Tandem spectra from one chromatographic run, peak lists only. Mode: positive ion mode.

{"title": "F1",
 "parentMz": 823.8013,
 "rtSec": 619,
 "ms2": [[239.239, 12], [522.459, 17], [523.470, 129], [524.473, 215], [549.485, 496], [550.489, 999], [551.501, 189], [552.504, 374], [577.516, 124], [578.520, 314], [806.728, 20], [821.111, 17]]}

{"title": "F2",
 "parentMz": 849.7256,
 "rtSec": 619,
 "ms2": [[239.236, 36], [240.240, 16], [245.226, 18], [263.236, 59], [264.240, 31], [265.253, 10], [313.273, 37], [314.277, 21], [319.262, 10], [547.469, 24], [548.474, 43], [549.484, 265], [550.488, 393], [551.499, 462], [552.502, 607], [574.667, 23], [575.499, 810], [576.503, 999], [577.515, 255], [578.517, 405], [603.532, 49], [604.535, 118], [814.736, 20], [832.743, 89], [847.055, 45]]}

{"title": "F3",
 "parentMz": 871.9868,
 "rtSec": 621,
 "ms2": [[184.074, 999], [185.074, 141], [574.486, 596], [598.486, 63], [599.511, 127], [600.507, 254], [854.732, 492]]}

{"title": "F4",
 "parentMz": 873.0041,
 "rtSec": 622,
 "ms2": [[184.073, 999], [573.485, 346], [575.501, 925], [577.521, 137], [599.499, 601], [601.516, 265], [855.738, 266]]}

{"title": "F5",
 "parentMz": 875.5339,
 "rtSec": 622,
 "ms2": [[135.117, 10], [239.237, 23], [245.227, 22], [263.237, 71], [264.240, 30], [265.253, 34], [266.256, 14], [313.274, 36], [314.277, 17], [319.263, 14], [337.273, 14], [339.289, 28], [340.293, 15], [573.486, 66], [574.490, 102], [575.500, 921], [576.504, 917], [577.516, 846], [578.519, 845], [600.600, 13], [601.516, 927], [602.520, 999], [603.533, 134], [604.534, 236], [840.746, 71], [857.756, 38], [858.759, 411], [872.990, 64]]}

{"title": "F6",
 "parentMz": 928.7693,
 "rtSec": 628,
 "ms2": [[184.073, 35], [263.235, 20], [289.250, 18], [339.288, 25], [340.292, 19], [578.520, 27], [579.522, 23], [599.500, 93], [600.505, 230], [601.513, 514], [602.520, 208], [603.528, 378], [604.536, 245], [605.539, 239], [626.520, 58], [627.529, 216], [628.536, 483], [629.543, 999], [630.552, 451], [631.557, 726], [632.563, 86], [633.569, 88], [654.553, 27], [655.554, 32], [893.783, 111], [910.790, 29], [911.795, 864], [925.854, 68]]}

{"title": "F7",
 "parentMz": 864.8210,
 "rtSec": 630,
 "ms2": [[549.490, 30], [551.503, 28], [561.472, 24], [562.491, 70], [563.499, 193], [564.506, 238], [565.514, 760], [566.521, 222], [567.523, 240], [575.495, 92], [576.502, 368], [577.514, 903], [578.519, 155], [579.526, 165], [589.516, 113], [590.518, 408], [591.529, 999], [592.529, 48], [593.547, 71], [604.538, 74], [605.543, 142], [847.763, 28], [862.026, 25]]}

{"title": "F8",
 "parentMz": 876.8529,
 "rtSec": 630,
 "ms2": [[121.102, 11], [135.118, 14], [239.237, 33], [247.242, 23], [265.252, 83], [313.274, 31], [339.290, 41], [549.486, 22], [575.501, 259], [577.515, 999], [578.525, 59], [578.746, 12], [578.904, 56], [579.093, 75], [579.274, 46], [579.456, 30], [579.525, 125], [601.610, 25], [603.530, 901], [604.562, 13], [605.144, 34], [605.541, 172], [841.757, 21], [859.770, 199], [874.001, 61]]}

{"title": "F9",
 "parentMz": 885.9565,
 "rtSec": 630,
 "ms2": [[109.099, 18], [184.075, 45], [265.257, 33], [339.288, 21], [575.501, 102], [577.514, 336], [579.092, 17], [579.525, 64], [579.549, 19], [585.536, 22], [586.542, 33], [587.519, 45], [588.542, 163], [601.511, 75], [601.534, 79], [602.524, 28], [603.534, 999], [605.552, 117], [629.543, 17], [645.568, 23], [859.796, 61], [867.772, 78], [876.786, 116], [876.818, 20]]}

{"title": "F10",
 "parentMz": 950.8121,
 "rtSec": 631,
 "ms2": [[88.114, 160], [89.117, 39], [116.145, 255], [117.148, 71], [118.122, 17], [118.147, 11], [293.232, 14], [311.229, 38], [577.511, 17], [593.481, 14], [603.531, 46], [605.552, 352], [605.602, 10], [622.687, 14], [649.496, 14], [649.532, 88], [651.524, 90], [651.547, 30], [881.755, 33], [933.744, 13], [933.776, 38], [950.811, 999]]}

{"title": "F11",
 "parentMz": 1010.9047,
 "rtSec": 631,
 "ms2": [[88.111, 24], [88.119, 36], [102.131, 259], [577.539, 61], [876.810, 281], [1010.901, 999]]}

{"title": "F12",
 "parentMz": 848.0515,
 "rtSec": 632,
 "ms2": [[184.066, 100], [184.078, 78], [237.231, 101], [549.485, 230], [550.488, 394], [550.505, 115], [551.486, 402], [551.513, 38], [551.533, 153], [573.485, 234], [573.510, 117], [574.444, 39], [574.486, 774], [575.487, 579], [576.505, 999], [662.640, 84], [760.554, 135], [760.575, 511], [830.748, 94]]}

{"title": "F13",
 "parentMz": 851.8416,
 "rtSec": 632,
 "ms2": [[239.238, 21], [265.253, 16], [313.274, 10], [549.486, 47], [550.490, 83], [551.502, 393], [552.505, 583], [576.677, 15], [577.517, 690], [578.520, 999], [579.533, 29], [580.534, 54], [605.550, 13], [606.551, 33], [834.761, 34], [849.066, 26]]}

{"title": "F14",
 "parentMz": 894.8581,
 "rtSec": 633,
 "ms2": [[59.063, 56], [88.114, 508], [146.983, 69], [184.074, 192], [385.301, 35], [550.489, 88], [551.507, 61], [552.491, 91], [552.513, 110], [577.515, 546], [577.552, 71], [578.518, 999], [592.509, 43], [594.534, 39], [595.545, 77], [595.567, 44], [597.486, 102], [605.525, 49], [606.555, 122], [608.557, 44], [619.552, 74], [689.623, 52], [689.649, 78], [689.661, 31], [711.583, 32], [711.613, 137], [711.644, 132], [807.573, 68], [834.769, 206], [835.559, 69], [835.607, 498], [835.664, 34], [859.694, 52], [881.712, 71], [881.744, 77], [881.769, 159]]}

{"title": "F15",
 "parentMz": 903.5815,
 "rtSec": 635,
 "ms2": [[135.117, 11], [245.227, 10], [247.242, 14], [263.237, 33], [264.240, 14], [265.253, 52], [266.256, 22], [339.289, 39], [340.293, 20], [341.305, 17], [575.502, 58], [576.505, 86], [577.516, 24], [578.521, 35], [601.516, 455], [602.519, 497], [603.530, 999], [604.534, 921], [605.548, 423], [606.549, 453], [629.548, 63], [630.552, 122], [632.567, 15], [868.780, 46], [885.786, 24], [886.789, 315], [900.930, 57]]}

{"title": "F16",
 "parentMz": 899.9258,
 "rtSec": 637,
 "ms2": [[184.073, 128], [599.502, 363], [600.505, 661], [601.516, 516], [602.521, 999], [603.538, 78], [604.535, 80], [864.747, 29], [882.760, 511]]}

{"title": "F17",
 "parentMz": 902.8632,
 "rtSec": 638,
 "ms2": [[121.102, 11], [135.117, 13], [245.227, 24], [247.242, 18], [263.237, 80], [265.253, 63], [267.269, 17], [319.263, 15], [337.274, 15], [339.289, 61], [341.305, 46], [573.487, 12], [575.502, 137], [577.517, 67], [599.602, 13], [601.515, 712], [603.122, 10], [603.530, 999], [604.565, 44], [604.793, 11], [604.954, 42], [605.140, 58], [605.304, 27], [605.545, 603], [607.150, 11], [607.557, 40], [629.548, 190], [631.564, 27], [867.777, 68], [885.785, 424], [899.933, 64]]}

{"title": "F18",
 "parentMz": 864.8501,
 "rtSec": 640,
 "ms2": [[239.238, 19], [253.253, 15], [265.253, 28], [313.273, 13], [549.487, 68], [551.502, 96], [563.502, 407], [565.517, 809], [575.676, 10], [577.516, 904], [579.532, 149], [589.645, 15], [591.532, 999], [593.546, 80], [605.549, 227], [619.564, 25], [847.773, 40], [862.047, 27]]}

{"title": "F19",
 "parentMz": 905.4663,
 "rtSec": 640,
 "ms2": [[265.253, 28], [339.289, 10], [576.504, 10], [577.518, 84], [578.522, 108], [601.518, 15], [602.520, 57], [603.533, 649], [604.537, 667], [605.548, 999], [606.551, 843], [607.558, 96], [608.564, 59], [631.565, 103], [632.568, 121], [887.797, 28], [888.808, 74], [902.937, 22]]}

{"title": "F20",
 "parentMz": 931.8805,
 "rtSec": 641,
 "ms2": [[59.064, 12], [265.253, 18], [293.284, 10], [339.289, 10], [575.503, 17], [576.504, 26], [600.508, 12], [601.514, 64], [602.520, 104], [603.533, 384], [604.537, 623], [605.546, 50], [606.549, 68], [607.555, 17], [608.561, 14], [628.540, 15], [629.546, 90], [630.551, 171], [631.564, 592], [632.568, 999], [633.576, 124], [634.580, 170], [657.579, 16], [658.580, 39], [660.597, 12], [844.674, 26], [896.809, 24], [914.818, 203], [928.869, 27]]}

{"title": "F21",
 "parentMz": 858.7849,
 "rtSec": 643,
 "ms2": [[184.073, 449], [240.271, 32], [537.530, 16], [561.492, 18], [561.512, 19], [573.488, 96], [575.500, 165], [577.511, 64], [580.536, 15], [599.621, 18], [601.517, 999], [602.506, 20], [602.524, 19], [603.531, 25], [673.616, 17], [841.709, 20], [841.766, 26], [855.942, 25], [855.979, 20], [856.016, 28]]}

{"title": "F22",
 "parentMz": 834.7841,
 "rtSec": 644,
 "ms2": [[184.072, 26], [240.269, 10], [263.236, 20], [313.268, 17], [339.287, 10], [535.507, 116], [537.521, 999], [537.570, 18], [547.489, 15], [549.494, 24], [551.504, 18], [561.520, 772], [563.539, 133], [575.502, 241], [577.513, 239], [589.549, 38], [606.545, 32], [661.616, 12], [733.544, 15], [747.594, 36], [817.763, 126], [834.786, 672]]}

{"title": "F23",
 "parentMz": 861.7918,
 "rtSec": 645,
 "ms2": [[184.071, 16], [239.232, 9], [247.251, 6], [263.242, 6], [265.251, 7], [313.270, 6], [538.522, 11], [551.501, 11], [561.523, 72], [562.524, 145], [563.538, 145], [564.537, 264], [566.556, 21], [574.505, 8], [575.504, 18], [576.508, 31], [577.517, 512], [577.678, 6], [578.531, 11], [579.532, 408], [587.535, 41], [588.541, 106], [589.539, 10], [590.560, 29], [601.507, 21], [601.537, 6], [602.521, 55], [604.550, 8], [605.549, 535], [676.619, 11], [760.548, 13], [760.577, 57], [760.617, 13], [826.744, 12], [844.778, 108], [861.794, 999]]}

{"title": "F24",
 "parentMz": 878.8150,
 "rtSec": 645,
 "ms2": [[239.237, 36], [247.242, 15], [265.252, 59], [267.268, 30], [313.273, 21], [339.288, 14], [341.304, 24], [549.485, 16], [551.501, 61], [575.679, 26], [577.514, 999], [578.524, 44], [578.905, 20], [579.091, 42], [579.529, 793], [580.547, 17], [580.927, 13], [581.119, 16], [603.621, 27], [605.546, 934], [606.579, 21], [606.969, 17], [607.159, 40], [607.549, 90], [861.786, 81], [876.007, 59], [878.811, 643]]}

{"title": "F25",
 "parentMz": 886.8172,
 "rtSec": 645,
 "ms2": [[184.072, 327], [563.533, 46], [577.515, 98], [579.529, 94], [587.536, 746], [589.553, 999], [591.579, 36], [599.492, 38], [601.515, 212], [603.530, 78], [604.541, 34], [605.547, 100], [613.543, 45], [869.790, 283], [878.812, 67]]}

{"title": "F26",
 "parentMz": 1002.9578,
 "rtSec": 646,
 "ms2": [[74.100, 26], [88.113, 551], [89.116, 88], [116.107, 27], [116.144, 999], [901.725, 71], [901.758, 43]]}

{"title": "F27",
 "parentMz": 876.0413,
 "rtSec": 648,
 "ms2": [[184.072, 25], [263.236, 26], [574.492, 26], [575.501, 494], [576.505, 999], [577.518, 391], [578.522, 726], [601.515, 394], [602.522, 817], [603.532, 87], [604.535, 166], [690.643, 36], [840.741, 21], [858.763, 190], [872.995, 22]]}

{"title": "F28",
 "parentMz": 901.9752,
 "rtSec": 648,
 "ms2": [[184.073, 173], [185.077, 19], [263.240, 19], [599.502, 36], [600.503, 60], [601.516, 489], [602.520, 999], [603.531, 291], [604.536, 534], [866.769, 28], [884.772, 223], [898.909, 20]]}

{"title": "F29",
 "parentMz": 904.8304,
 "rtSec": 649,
 "ms2": [[135.117, 10], [247.242, 18], [263.237, 39], [265.252, 65], [267.268, 28], [339.289, 36], [341.304, 51], [575.500, 166], [577.516, 219], [579.531, 11], [601.612, 26], [603.529, 999], [604.561, 40], [604.951, 30], [605.141, 53], [605.331, 11], [605.544, 979], [606.583, 45], [606.809, 14], [606.972, 47], [607.158, 64], [607.352, 26], [607.559, 310], [631.561, 291], [633.580, 29], [869.793, 21], [887.801, 192], [901.940, 68], [904.825, 780]]}

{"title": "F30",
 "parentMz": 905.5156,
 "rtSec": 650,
 "ms2": [[263.236, 23], [265.252, 36], [266.256, 12], [267.268, 17], [339.289, 15], [341.305, 24], [342.308, 10], [575.501, 66], [576.504, 74], [577.516, 73], [578.520, 82], [602.609, 12], [603.530, 959], [604.534, 743], [605.545, 999], [606.549, 747], [607.563, 307], [608.565, 316], [631.563, 117], [632.567, 160], [634.581, 12], [870.792, 14], [887.804, 18], [888.806, 101], [902.938, 43]]}

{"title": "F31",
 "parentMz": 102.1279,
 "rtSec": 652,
 "ms2": [[53.007, 13], [57.075, 18], [58.069, 142], [59.899, 6], [59.910, 7], [60.048, 546], [60.085, 308], [72.085, 30], [74.099, 93], [84.085, 11], [102.130, 999]]}

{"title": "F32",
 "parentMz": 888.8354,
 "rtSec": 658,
 "ms2": [[184.073, 17], [561.518, 26], [563.540, 34], [565.556, 16], [573.493, 18], [575.504, 26], [587.536, 166], [589.553, 798], [590.527, 10], [591.569, 958], [593.583, 15], [601.517, 172], [603.529, 159], [605.550, 18], [615.570, 91], [617.589, 76], [629.534, 16], [703.658, 18], [871.807, 267], [888.830, 999]]}

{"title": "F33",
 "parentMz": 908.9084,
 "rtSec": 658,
 "ms2": [[265.252, 15], [266.256, 16], [267.266, 17], [268.272, 12], [341.302, 12], [342.310, 11], [577.519, 57], [578.522, 183], [579.525, 177], [580.537, 46], [581.539, 43], [604.613, 14], [605.548, 481], [606.551, 968], [607.555, 999], [608.567, 594], [609.570, 590], [633.579, 55], [634.583, 193], [635.587, 242], [891.825, 53], [905.954, 47]]}

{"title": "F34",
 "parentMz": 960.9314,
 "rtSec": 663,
 "ms2": [[102.129, 20], [263.238, 23], [264.241, 17], [574.492, 41], [575.500, 104], [576.506, 179], [577.512, 198], [601.517, 182], [602.523, 506], [603.527, 554], [604.538, 192], [605.541, 233], [630.552, 55], [631.561, 99], [632.569, 81], [633.573, 114], [657.581, 27], [658.584, 107], [659.594, 340], [660.600, 616], [661.605, 999], [662.616, 597], [663.619, 688], [685.614, 41], [686.615, 160], [687.620, 305], [688.631, 57], [689.631, 82], [873.714, 93], [925.843, 53], [943.856, 325], [957.814, 44]]}

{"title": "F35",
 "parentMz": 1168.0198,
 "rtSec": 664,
 "ms2": [[574.479, 11], [575.502, 9], [576.509, 11], [578.519, 9], [585.493, 10], [587.500, 23], [588.510, 14], [589.512, 10], [590.521, 8], [591.536, 7], [599.509, 14], [600.500, 10], [601.511, 8], [601.536, 8], [602.521, 17], [611.502, 9], [613.518, 19], [614.524, 17], [829.750, 9], [867.739, 36], [868.743, 91], [869.744, 23], [869.768, 20], [870.761, 115], [876.751, 11], [880.724, 10], [880.753, 10], [881.723, 7], [882.742, 11], [885.756, 7], [893.752, 28], [894.762, 101], [895.770, 9], [896.775, 31], [1151.014, 10], [1168.021, 999]]}

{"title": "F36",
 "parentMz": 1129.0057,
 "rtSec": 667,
 "ms2": [[261.222, 9], [263.237, 5], [313.274, 5], [547.469, 12], [549.486, 27], [551.503, 29], [573.486, 124], [575.502, 330], [577.518, 126], [599.502, 100], [601.517, 107], [603.533, 55], [605.547, 5], [827.710, 18], [829.726, 122], [831.741, 113], [837.735, 21], [855.740, 529], [857.755, 50], [872.767, 6], [883.770, 7], [1111.980, 84], [1125.392, 10], [1129.005, 999]]}

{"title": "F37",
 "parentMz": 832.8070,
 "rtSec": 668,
 "ms2": [[184.073, 17], [257.250, 18], [263.239, 12], [533.531, 80], [535.544, 821], [559.543, 462], [561.561, 73], [575.505, 18], [587.572, 18], [647.596, 11], [691.637, 18], [717.674, 42], [731.581, 12], [815.788, 16], [832.809, 999]]}

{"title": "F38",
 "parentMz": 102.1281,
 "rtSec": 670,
 "ms2": [[53.006, 16], [57.073, 11], [58.068, 144], [59.901, 12], [60.048, 556], [60.084, 366], [72.083, 25], [74.099, 96], [102.130, 999]]}

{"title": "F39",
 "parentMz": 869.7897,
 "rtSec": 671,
 "ms2": [[184.073, 20], [565.575, 6], [571.468, 6], [572.464, 8], [574.484, 10], [591.567, 6], [598.481, 10], [613.505, 8], [782.563, 10], [796.773, 6], [796.799, 9], [811.627, 6], [852.715, 6], [866.971, 5], [869.782, 999]]}

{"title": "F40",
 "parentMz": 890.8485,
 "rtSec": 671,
 "ms2": [[561.519, 20], [563.539, 27], [565.561, 15], [575.501, 168], [577.517, 42], [589.554, 195], [590.525, 10], [591.568, 653], [593.586, 920], [603.535, 164], [605.546, 44], [617.587, 525], [619.600, 97], [631.569, 16], [645.622, 10], [873.826, 145], [890.842, 999]]}

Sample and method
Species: Mus musculus
Genotype: db/db
Enos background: +/+
Material: sciatic nerve
Health: diabetic
Title: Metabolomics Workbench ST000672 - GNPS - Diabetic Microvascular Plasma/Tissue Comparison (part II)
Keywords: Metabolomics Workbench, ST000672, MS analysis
